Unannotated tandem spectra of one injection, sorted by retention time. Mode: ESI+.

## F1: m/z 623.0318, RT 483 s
393.9633 (21), 413.9719 (12), 415.9666 (10), 455.9826 (19), 475.9913 (17), 477.9862 (31), 540.0035 (83), 541.0062 (10), 558.0140 (27), 623.0320 (100)

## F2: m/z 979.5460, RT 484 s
105.0476 (4), 184.0539 (13), 299.1908 (4), 339.1869 (6), 677.3153 (5), 678.3251 (6), 705.3547 (7), 975.6714 (4), 977.6309 (4), 979.5482 (100)

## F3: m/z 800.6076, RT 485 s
104.0805 (15), 132.0784 (7), 184.0542 (59), 185.0574 (6), 361.2642 (3), 797.6309 (4), 798.5214 (3), 798.5903 (4), 798.6332 (3), 800.6078 (100)

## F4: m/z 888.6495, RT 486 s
104.0802 (49), 184.0548 (41), 482.3582 (28), 510.3904 (29), 520.5070 (28), 521.5087 (14), 701.6104 (27), 702.6121 (12), 886.6301 (15), 888.6525 (100)

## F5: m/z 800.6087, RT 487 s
104.0808 (23), 132.0777 (7), 184.0547 (61), 185.0571 (6), 361.2656 (2), 797.5068 (3), 797.6269 (4), 798.5887 (3), 798.6411 (2), 800.6083 (100)

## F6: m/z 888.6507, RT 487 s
104.0802 (59), 184.0545 (55), 482.3582 (30), 510.3890 (33), 520.5075 (30), 521.5078 (12), 701.6136 (31), 871.6375 (10), 886.6232 (12), 888.6480 (100)

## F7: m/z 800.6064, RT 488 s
104.0801 (20), 132.0784 (8), 184.0549 (67), 185.0567 (8), 797.5065 (2), 797.6339 (3), 798.5527 (1), 798.5934 (2), 800.6078 (100)

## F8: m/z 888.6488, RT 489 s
104.0807 (56), 184.0543 (33), 482.3557 (24), 502.4951 (14), 510.3890 (26), 511.3904 (11), 520.5063 (28), 701.6082 (25), 886.6190 (16), 888.6473 (100)

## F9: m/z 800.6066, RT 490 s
104.0806 (24), 132.0780 (11), 161.1103 (2), 184.0540 (56), 185.0581 (5), 333.2319 (5), 334.2379 (3), 797.6367 (4), 798.6443 (3), 800.6068 (100)

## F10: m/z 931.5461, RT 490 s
184.0524 (3), 566.5527 (16), 567.5543 (7), 612.5142 (3), 613.5308 (2), 655.3296 (4), 679.3332 (6), 927.7065 (3), 928.7231 (4), 931.5462 (100)

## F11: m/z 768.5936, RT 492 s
184.0547 (100), 185.0579 (6), 489.2412 (3), 517.2753 (2), 765.4572 (16), 766.4603 (10), 768.5940 (6)

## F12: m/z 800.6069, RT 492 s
104.0807 (17), 132.0787 (7), 161.1124 (5), 184.0546 (50), 185.0581 (6), 285.2095 (3), 333.2332 (25), 334.2345 (7), 359.2505 (4), 800.6058 (100)

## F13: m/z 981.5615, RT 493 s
334.2296 (1), 347.0870 (1), 679.3315 (9), 680.3328 (3), 681.3328 (1), 705.3484 (4), 706.3482 (1), 819.5043 (1), 820.5112 (1), 981.5614 (100)

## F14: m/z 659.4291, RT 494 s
327.2183 (14), 337.1690 (27), 339.1852 (56), 341.2011 (35), 343.2148 (31), 355.1803 (34), 357.1940 (25), 656.4139 (16), 657.4130 (100), 659.4277 (87)

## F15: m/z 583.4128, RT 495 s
119.0601 (95), 121.0781 (71), 133.0755 (69), 157.0795 (100), 171.0960 (97), 173.1120 (79), 179.0649 (61), 209.1132 (60), 269.1638 (80), 581.3897 (60)

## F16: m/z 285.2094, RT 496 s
93.0417 (39), 105.0434 (42), 107.0595 (33), 119.0609 (43), 121.0767 (37), 145.0785 (35), 149.0743 (100), 157.0794 (34), 159.0976 (40), 285.2087 (55)

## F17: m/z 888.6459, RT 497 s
104.0807 (53), 184.0547 (42), 482.3551 (28), 502.4932 (11), 510.3877 (21), 520.5070 (19), 701.6093 (22), 702.6098 (10), 886.6269 (14), 888.6462 (100)

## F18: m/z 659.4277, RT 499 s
339.1833 (15), 341.1998 (15), 355.1802 (52), 356.1841 (13), 357.1948 (29), 371.1751 (47), 373.1892 (14), 656.4123 (13), 657.4138 (56), 659.4284 (100)

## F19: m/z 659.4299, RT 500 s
339.1854 (7), 341.1991 (9), 355.1804 (22), 356.1827 (7), 371.1729 (17), 373.1899 (7), 638.4115 (7), 656.4211 (9), 657.4126 (21), 659.4292 (100)

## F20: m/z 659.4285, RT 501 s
339.1855 (6), 341.1993 (8), 355.1783 (10), 357.1947 (7), 371.1757 (9), 373.1885 (5), 638.4125 (7), 656.4142 (8), 657.4134 (12), 659.4296 (100)

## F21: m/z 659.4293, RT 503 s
339.1856 (27), 341.1977 (33), 343.1786 (27), 343.2162 (22), 355.1805 (45), 357.1952 (30), 371.1750 (87), 656.4009 (24), 657.4132 (85), 659.4266 (100)

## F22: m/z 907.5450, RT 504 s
104.0800 (5), 184.0556 (5), 207.9813 (6), 390.0299 (6), 538.5172 (4), 655.3347 (9), 738.4829 (4), 741.4626 (6), 851.5582 (6), 907.5438 (100)

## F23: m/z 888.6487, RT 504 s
104.0804 (44), 184.0556 (38), 482.3545 (29), 510.3908 (31), 520.5054 (17), 701.6099 (23), 702.6175 (12), 870.6330 (10), 886.6195 (16), 888.6495 (100)

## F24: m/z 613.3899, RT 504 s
119.0613 (24), 163.0556 (100), 164.0582 (19), 177.0718 (33), 297.1758 (32), 299.1929 (21), 315.1830 (28), 610.5063 (38), 611.4190 (19), 611.5058 (25)

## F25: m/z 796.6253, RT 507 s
104.0808 (11), 124.9763 (2), 132.0781 (5), 184.0547 (100), 185.0573 (6), 796.6254 (6)

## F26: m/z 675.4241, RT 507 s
311.1518 (23), 325.1315 (43), 339.1807 (28), 341.1965 (28), 355.1801 (52), 371.1770 (26), 548.5361 (25), 672.4247 (26), 673.4164 (76), 675.4263 (100)

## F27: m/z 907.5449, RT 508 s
104.0805 (1), 184.0541 (2), 313.2642 (1), 651.3018 (3), 652.2960 (1), 659.3632 (7), 660.3604 (3), 851.5651 (2), 904.5632 (1), 907.5438 (100)

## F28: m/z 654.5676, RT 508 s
84.9993 (20), 325.1339 (7), 337.1696 (11), 338.1744 (13), 339.1829 (19), 339.2419 (10), 341.2001 (10), 355.1790 (23), 652.5497 (12), 654.5681 (100)

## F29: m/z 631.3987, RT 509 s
262.2448 (5), 337.1701 (22), 355.1797 (100), 356.1827 (21), 373.1892 (5), 486.4642 (6), 504.4781 (6), 628.4255 (10), 629.4389 (28), 631.4008 (9)

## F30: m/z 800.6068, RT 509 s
104.0810 (21), 105.0862 (1), 132.0782 (8), 178.0884 (2), 184.0547 (46), 185.0580 (5), 797.6325 (2), 798.5244 (2), 798.6414 (1), 800.6069 (100)

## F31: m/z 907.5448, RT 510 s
184.0592 (2), 538.5137 (2), 651.3045 (3), 659.3622 (7), 660.3651 (4), 745.4938 (2), 767.4778 (3), 851.5526 (3), 904.6047 (2), 907.5453 (100)

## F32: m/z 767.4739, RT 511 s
184.0548 (100), 185.0585 (5), 321.3058 (2), 491.2578 (13), 492.2630 (4), 517.2735 (9), 518.2766 (3), 767.4741 (86)

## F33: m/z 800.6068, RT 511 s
104.0808 (18), 132.0781 (8), 184.0550 (40), 185.0583 (6), 307.2187 (1), 797.5291 (1), 797.6305 (3), 798.5375 (2), 798.6387 (2), 800.6073 (100)

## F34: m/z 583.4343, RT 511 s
133.0780 (38), 135.0942 (38), 147.0954 (33), 161.1116 (47), 173.1125 (31), 215.1626 (32), 259.1928 (40), 307.2164 (43), 333.2328 (56), 583.4337 (100)

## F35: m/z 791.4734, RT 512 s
104.0810 (3), 184.0547 (67), 515.2604 (16), 516.2636 (4), 517.2731 (14), 518.2794 (3), 731.5009 (7), 788.5730 (3), 789.5920 (3), 791.4739 (100)

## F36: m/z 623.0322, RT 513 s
331.9457 (10), 393.9636 (19), 413.9704 (11), 415.9670 (11), 455.9822 (17), 475.9904 (18), 477.9855 (31), 540.0040 (81), 558.0146 (26), 623.0313 (100)

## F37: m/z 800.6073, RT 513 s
104.0806 (16), 132.0784 (8), 178.0891 (2), 184.0548 (45), 185.0572 (5), 186.0598 (2), 797.6275 (3), 798.5450 (2), 798.6329 (2), 800.6069 (100)

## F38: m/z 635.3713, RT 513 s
321.1724 (100), 322.1754 (19), 323.1817 (2), 337.1681 (30), 338.1694 (6), 339.1830 (10), 340.1877 (2), 633.1506 (8), 635.3723 (6)

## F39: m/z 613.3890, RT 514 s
133.0783 (11), 163.0553 (37), 177.0717 (24), 281.1803 (14), 297.1731 (39), 299.1882 (31), 315.1873 (13), 610.4222 (17), 610.5060 (18), 611.4273 (100)

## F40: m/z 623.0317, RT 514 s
393.9631 (18), 413.9720 (13), 415.9679 (11), 455.9836 (15), 475.9910 (15), 477.9858 (31), 540.0040 (84), 541.0052 (9), 558.0159 (27), 623.0317 (100)

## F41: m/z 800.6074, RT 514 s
86.0679 (1), 104.0806 (15), 132.0783 (9), 184.0547 (44), 185.0580 (6), 544.3677 (1), 797.6314 (2), 798.5421 (2), 798.6331 (1), 800.6078 (100)

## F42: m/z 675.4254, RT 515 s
232.1283 (22), 355.1789 (100), 356.1836 (19), 371.1727 (12), 449.2608 (32), 450.2649 (13), 530.5264 (10), 548.5365 (13), 673.4245 (14), 675.4229 (22)

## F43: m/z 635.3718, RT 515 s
147.0939 (14), 161.1112 (15), 171.0966 (15), 321.1727 (85), 322.1752 (21), 337.1676 (100), 338.1701 (28), 339.1810 (15), 633.1498 (70), 633.4578 (14)

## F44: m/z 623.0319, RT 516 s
393.9630 (20), 413.9707 (13), 415.9670 (12), 455.9835 (14), 475.9896 (17), 477.9858 (31), 540.0037 (83), 541.0060 (9), 558.0147 (26), 623.0319 (100)

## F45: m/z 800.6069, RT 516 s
104.0804 (19), 105.0839 (2), 132.0792 (9), 184.0547 (50), 185.0575 (6), 472.3548 (2), 797.6295 (4), 798.5449 (2), 798.6329 (2), 800.6072 (100)

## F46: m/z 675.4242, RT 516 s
232.1280 (28), 264.2539 (27), 355.1791 (100), 356.1871 (34), 357.1923 (24), 449.2596 (27), 530.5295 (27), 548.5381 (29), 673.4115 (20), 675.4312 (26)

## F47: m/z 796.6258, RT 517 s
104.0811 (11), 132.0787 (4), 184.0546 (100), 185.0578 (7), 796.6256 (6)

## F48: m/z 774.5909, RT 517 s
104.0812 (11), 132.0782 (4), 163.9883 (4), 184.0545 (100), 185.0576 (8), 337.1678 (5), 635.5345 (3), 733.5136 (6), 771.6092 (3), 774.5911 (59)

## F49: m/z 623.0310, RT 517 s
393.9643 (18), 413.9713 (12), 415.9650 (10), 455.9821 (16), 475.9893 (16), 477.9851 (31), 540.0034 (79), 541.0072 (9), 558.0150 (27), 623.0312 (100)

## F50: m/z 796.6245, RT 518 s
104.0804 (9), 132.0782 (4), 184.0547 (100), 185.0572 (6), 796.6260 (8)

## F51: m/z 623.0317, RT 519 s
393.9640 (22), 413.9721 (13), 415.9664 (13), 455.9831 (15), 475.9900 (21), 477.9857 (33), 540.0038 (91), 541.0058 (11), 558.0154 (30), 623.0316 (100)

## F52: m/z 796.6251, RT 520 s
104.0805 (9), 132.0784 (3), 184.0545 (100), 185.0569 (6), 517.2742 (5), 793.4886 (19), 794.4907 (12), 796.6229 (7)

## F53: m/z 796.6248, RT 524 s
104.0805 (4), 184.0549 (100), 185.0583 (6), 793.4894 (8), 794.4949 (5), 796.6240 (8)

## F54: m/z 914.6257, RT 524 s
257.2124 (100), 274.2421 (45), 275.2264 (36), 280.2520 (79), 376.3130 (40), 394.3238 (43), 554.4913 (75), 555.4938 (40), 572.5035 (78), 573.5049 (32)

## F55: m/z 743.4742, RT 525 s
184.0552 (94), 185.0579 (5), 309.2316 (3), 491.2570 (13), 492.2656 (6), 493.2725 (10), 494.2785 (3), 681.4780 (3), 741.5688 (3), 743.4730 (100)

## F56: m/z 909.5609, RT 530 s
104.0800 (1), 313.2640 (1), 653.3181 (2), 654.3191 (1), 659.3635 (6), 660.3665 (2), 661.3666 (1), 747.5039 (1), 851.5585 (1), 909.5602 (100)

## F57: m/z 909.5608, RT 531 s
184.0548 (1), 313.2639 (1), 405.1315 (1), 653.3130 (2), 654.3236 (1), 659.3624 (7), 660.3672 (2), 661.3721 (1), 747.5082 (1), 909.5604 (100)

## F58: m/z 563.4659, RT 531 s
109.0766 (12), 135.0931 (12), 215.1620 (24), 233.1741 (21), 282.2697 (15), 307.2149 (19), 310.3007 (19), 313.2630 (100), 314.2676 (24), 561.4043 (10)

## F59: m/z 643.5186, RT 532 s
262.2399 (67), 263.2426 (10), 280.2521 (26), 500.4798 (92), 501.4820 (35), 502.4896 (14), 518.4907 (100), 519.4937 (37), 520.5023 (16), 641.4180 (10)

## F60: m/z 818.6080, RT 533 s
146.9604 (21), 184.0549 (49), 613.5544 (16), 635.5389 (35), 636.5397 (13), 759.5331 (100), 760.5342 (50), 815.6301 (15), 816.6039 (21), 818.6069 (73)

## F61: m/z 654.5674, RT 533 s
84.9995 (13), 144.0795 (5), 237.2083 (4), 337.1683 (5), 338.1758 (6), 339.1859 (4), 339.2455 (13), 355.1794 (5), 371.1779 (5), 654.5684 (100)

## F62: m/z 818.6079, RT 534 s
146.9600 (28), 184.0552 (48), 613.5558 (16), 635.5356 (32), 636.5430 (16), 759.5346 (100), 760.5374 (52), 815.6271 (19), 816.6024 (41), 818.6078 (78)

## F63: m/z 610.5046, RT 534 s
84.9998 (9), 95.0585 (6), 109.0744 (5), 151.1269 (7), 175.1293 (6), 193.1418 (14), 295.1806 (35), 296.1809 (6), 608.6651 (6), 610.5050 (100)

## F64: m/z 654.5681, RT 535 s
84.9991 (14), 237.2064 (4), 239.2227 (3), 337.2036 (6), 339.1860 (5), 339.2432 (15), 353.1629 (4), 371.1736 (9), 651.4125 (3), 654.5676 (100)

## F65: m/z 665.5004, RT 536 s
129.9790 (18), 147.9915 (88), 329.1041 (34), 357.0999 (31), 389.1278 (24), 540.4724 (91), 541.4767 (37), 558.4846 (100), 559.4866 (40), 665.5009 (92)

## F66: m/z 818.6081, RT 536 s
146.9603 (30), 184.0549 (42), 613.5569 (15), 635.5364 (30), 759.5330 (100), 760.5355 (48), 798.5919 (17), 815.6269 (17), 816.6019 (54), 818.6076 (70)

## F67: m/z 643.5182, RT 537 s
262.2400 (68), 263.2434 (15), 280.2516 (25), 281.2549 (6), 500.4798 (100), 501.4831 (39), 502.4867 (7), 518.4905 (98), 519.4939 (37), 520.4971 (7)

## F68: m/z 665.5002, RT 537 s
129.9790 (17), 147.9914 (85), 538.5162 (11), 540.4731 (86), 541.4775 (33), 542.4812 (5), 558.4843 (94), 559.4880 (35), 560.4929 (8), 665.5001 (100)

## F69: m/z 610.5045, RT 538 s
84.9990 (15), 95.0570 (7), 151.1266 (7), 193.1409 (16), 295.1787 (40), 296.1829 (7), 355.1794 (7), 607.4026 (8), 608.6702 (8), 610.5041 (100)

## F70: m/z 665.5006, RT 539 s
129.9789 (18), 147.9918 (93), 538.5184 (11), 540.4736 (88), 541.4785 (40), 542.4761 (8), 558.4851 (100), 559.4879 (38), 560.4913 (6), 665.5004 (93)

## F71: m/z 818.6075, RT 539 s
146.9603 (25), 184.0545 (44), 635.5376 (26), 757.5173 (13), 759.5336 (100), 760.5355 (42), 761.5400 (12), 798.5902 (19), 816.6031 (69), 818.6089 (69)

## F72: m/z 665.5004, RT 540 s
129.9788 (18), 147.9916 (100), 538.5187 (10), 540.4724 (80), 541.4751 (37), 542.4855 (7), 558.4846 (91), 559.4869 (37), 560.4948 (7), 665.5001 (91)

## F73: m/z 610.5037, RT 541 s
85.0001 (15), 165.1436 (7), 193.1417 (13), 295.1792 (34), 296.1807 (7), 297.1915 (12), 355.1784 (26), 607.3979 (8), 608.6680 (9), 610.5033 (100)

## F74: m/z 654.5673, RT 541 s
84.9999 (8), 311.1489 (6), 325.1317 (30), 326.1353 (5), 339.1481 (4), 339.2452 (13), 340.2492 (4), 355.1805 (15), 371.1742 (4), 654.5675 (100)

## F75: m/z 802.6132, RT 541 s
104.0806 (15), 132.0786 (8), 184.0544 (22), 185.0585 (4), 186.0601 (3), 800.6075 (100), 802.6149 (15)

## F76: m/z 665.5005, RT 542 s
129.9792 (20), 147.9917 (100), 538.5179 (10), 540.4724 (85), 541.4761 (29), 542.4814 (8), 558.4852 (93), 559.4882 (32), 560.4891 (11), 665.4995 (88)

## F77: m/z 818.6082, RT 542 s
104.0804 (15), 146.9602 (30), 184.0551 (37), 635.5363 (28), 636.5410 (16), 759.5326 (100), 760.5356 (45), 798.5956 (15), 816.6024 (84), 818.6067 (83)

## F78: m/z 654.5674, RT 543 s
85.0001 (6), 188.0262 (7), 311.1512 (27), 325.1314 (100), 326.1351 (16), 339.1483 (17), 339.2419 (5), 355.1799 (58), 371.1737 (6), 654.5692 (35)

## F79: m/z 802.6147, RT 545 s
104.0804 (15), 132.0785 (7), 178.0884 (2), 184.0547 (19), 185.0576 (5), 186.0594 (3), 800.6071 (100), 802.6141 (15)

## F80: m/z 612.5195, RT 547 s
84.9995 (22), 144.0805 (4), 177.1446 (7), 195.1563 (8), 297.1952 (29), 298.1984 (5), 609.4120 (8), 610.4146 (6), 610.5037 (13), 612.5193 (100)

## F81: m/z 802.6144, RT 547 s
104.0805 (16), 132.0788 (8), 184.0550 (18), 185.0589 (3), 186.0597 (2), 800.6071 (100), 802.6152 (15)

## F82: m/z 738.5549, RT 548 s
184.0546 (100), 243.1963 (27), 260.2238 (85), 280.2509 (64), 361.2664 (21), 376.3115 (26), 394.3262 (18), 522.4638 (20), 540.4750 (28), 558.4875 (27)

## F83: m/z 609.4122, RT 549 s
84.9998 (73), 144.0796 (16), 177.1453 (25), 195.1561 (31), 239.2205 (12), 257.2331 (16), 297.1944 (97), 298.1984 (12), 353.1660 (16), 609.4141 (100)

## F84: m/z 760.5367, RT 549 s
124.9754 (3), 184.0548 (92), 185.0561 (4), 321.3032 (4), 346.2692 (3), 349.1884 (8), 598.4805 (3), 757.5766 (17), 758.5784 (13), 760.5372 (100)

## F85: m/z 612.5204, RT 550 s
84.9996 (19), 144.0801 (5), 177.1448 (7), 195.1574 (8), 297.1954 (26), 298.1982 (5), 609.4125 (10), 610.4162 (6), 610.5046 (8), 612.5192 (100)

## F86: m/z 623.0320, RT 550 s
393.9640 (15), 413.9710 (10), 415.9663 (10), 455.9837 (13), 475.9890 (17), 477.9860 (27), 540.0042 (80), 541.0078 (10), 558.0148 (27), 623.0318 (100)

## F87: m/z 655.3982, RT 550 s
311.1515 (29), 323.1896 (12), 325.1316 (100), 326.1355 (21), 339.1477 (16), 355.1801 (15), 371.1737 (10), 500.4803 (10), 518.4886 (11), 653.4340 (10)

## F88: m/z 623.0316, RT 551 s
393.9643 (18), 413.9720 (12), 415.9653 (12), 455.9823 (14), 475.9907 (16), 477.9855 (28), 540.0040 (75), 541.0072 (10), 558.0145 (26), 623.0314 (100)

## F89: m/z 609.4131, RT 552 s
84.9996 (48), 144.0804 (13), 177.1448 (20), 195.1570 (21), 239.2224 (14), 257.2343 (14), 297.1952 (79), 298.1964 (9), 355.1795 (12), 609.4121 (100)

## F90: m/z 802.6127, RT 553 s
104.0805 (17), 132.0782 (8), 184.0548 (22), 185.0587 (4), 186.0598 (3), 800.6073 (100), 802.6143 (15)

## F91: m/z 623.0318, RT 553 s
331.9437 (13), 393.9643 (23), 413.9708 (16), 415.9667 (13), 455.9833 (18), 475.9909 (21), 477.9858 (35), 540.0040 (94), 558.0159 (27), 623.0320 (100)

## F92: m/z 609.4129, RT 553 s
84.9996 (53), 144.0793 (11), 177.1442 (18), 195.1563 (24), 239.2230 (11), 257.2336 (12), 297.1946 (79), 298.1988 (10), 355.1791 (17), 609.4116 (100)

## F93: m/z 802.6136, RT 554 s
104.0805 (18), 132.0788 (7), 184.0548 (24), 185.0585 (5), 186.0594 (3), 800.6070 (100), 802.6135 (15)

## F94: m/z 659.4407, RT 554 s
311.1512 (24), 325.1308 (54), 326.1346 (46), 355.1795 (35), 500.4792 (25), 518.4913 (45), 641.4385 (100), 642.4443 (45), 657.4625 (29), 659.4473 (67)

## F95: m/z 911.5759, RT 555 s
104.0800 (1), 184.0549 (1), 313.2611 (1), 314.2671 (1), 655.3293 (2), 656.3353 (1), 659.3653 (6), 660.3650 (2), 749.5245 (1), 911.5754 (100)

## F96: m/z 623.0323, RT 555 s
393.9637 (18), 413.9712 (11), 415.9658 (12), 455.9826 (15), 475.9903 (18), 477.9856 (29), 540.0045 (79), 541.0059 (9), 558.0150 (26), 623.0311 (100)

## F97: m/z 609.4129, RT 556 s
84.9994 (59), 144.0791 (12), 177.1449 (25), 195.1569 (24), 239.2231 (15), 257.2353 (15), 297.1953 (100), 298.1994 (17), 355.1797 (11), 609.4130 (37)

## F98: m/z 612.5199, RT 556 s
84.9997 (19), 177.1443 (8), 195.1568 (9), 239.2229 (4), 257.2344 (6), 297.1947 (25), 298.1985 (5), 357.1960 (4), 609.4147 (5), 612.5197 (100)

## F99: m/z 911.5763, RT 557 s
104.0800 (2), 184.0546 (3), 518.3441 (3), 655.3300 (3), 656.3393 (1), 659.3637 (7), 660.3596 (2), 749.5238 (1), 909.6224 (1), 911.5750 (100)

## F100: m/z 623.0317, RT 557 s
393.9648 (20), 413.9703 (11), 415.9657 (10), 455.9830 (16), 475.9909 (19), 477.9868 (32), 540.0042 (87), 541.0061 (9), 558.0150 (27), 623.0314 (100)

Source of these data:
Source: Sarcophyton glaucum
Acquired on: maXis
Latitude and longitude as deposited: 7.70 N, 134.56 E
Method: C18 reverse phase, ESI positive, maXis
Extract: dichloromethane-methanol (1:1)
Material: soft coral tissue, dried
Genotype: clade D
Dataset: Sarcophyton coral samples from Palau
